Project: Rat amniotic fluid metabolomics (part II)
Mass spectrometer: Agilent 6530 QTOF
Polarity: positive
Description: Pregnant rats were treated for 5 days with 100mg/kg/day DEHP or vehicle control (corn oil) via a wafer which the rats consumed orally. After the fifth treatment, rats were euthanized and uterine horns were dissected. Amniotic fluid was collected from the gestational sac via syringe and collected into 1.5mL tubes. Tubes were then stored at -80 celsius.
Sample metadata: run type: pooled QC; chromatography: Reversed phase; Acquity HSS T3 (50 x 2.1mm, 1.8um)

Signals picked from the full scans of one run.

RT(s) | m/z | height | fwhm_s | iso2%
535 | 204.087 | 4.8e3 | 5 | -
535 | 245.128 | 2.8e3 | 5 | -
535 | 371.147 | 9.1e3 | 4 | -
535 | 205.568 | 8.0e3 | 5 | -
535 | 226.082 | 5.7e3 | 5 | -
535 | 241.159 | 4.8e3 | 5 | -
535 | 345.170 | 2.0e3 | 6 | -
535 | 366.190 | 2.0e3 | 5 | -
536 | 433.117 | 6.5e3 | 5 | -
536 | 183.573 | 5.8e3 | 5 | -
536 | 184.997 | 2.8e3 | 6 | -
539 | 192.066 | 5.8e3 | 6 | -
540 | 123.004 | 2.7e3 | 22 | -
540 | 184.994 | 3.0e3 | 33 | -
540 | 186.992 | 1.9e3 | 4 | -
542 | 85.043 | 2.7e3 | 15 | -
546 | 149.003 | 2.5e3 | 134 | -
549 | 144.985 | 1.9e3 | 57 | -
549 | 86.097 | 2.1e3 | 81 | -
551 | 271.117 | 2.5e3 | 6 | -
553 | 116.029 | 2.3e3 | 337 | -
556 | 321.095 | 4.6e3 | 6 | -
556 | 189.547 | 3.3e3 | 6 | -
556 | 169.035 | 2.0e3 | 6 | -
556 | 383.065 | 2.0e3 | 6 | -
560 | 116.985 | 2.8e3 | 60 | -
560 | 170.989 | 2.1e3 | 22 | -
561 | 227.125 | 2.0e3 | 8 | -
562 | 167.104 | 8.3e3 | 6 | -
562 | 143.033 | 2.5e3 | 116 | -
562 | 127.112 | 2.0e3 | 8 | -
562 | 109.102 | 2.6e3 | 5 | -
563 | 397.161 | 2.6e3 | 8 | -
567 | 276.127 | 2.0e3 | 3 | -
568 | 481.265 | 4.4e3 | 4 | -
568 | 184.994 | 3.3e3 | 15 | -
570 | 151.037 | 2.2e3 | 84 | -
570 | 85.043 | 2.9e3 | 5 | -
573 | 204.105 | 2.7e3 | 5 | -
573 | 397.161 | 2.1e3 | 5 | -
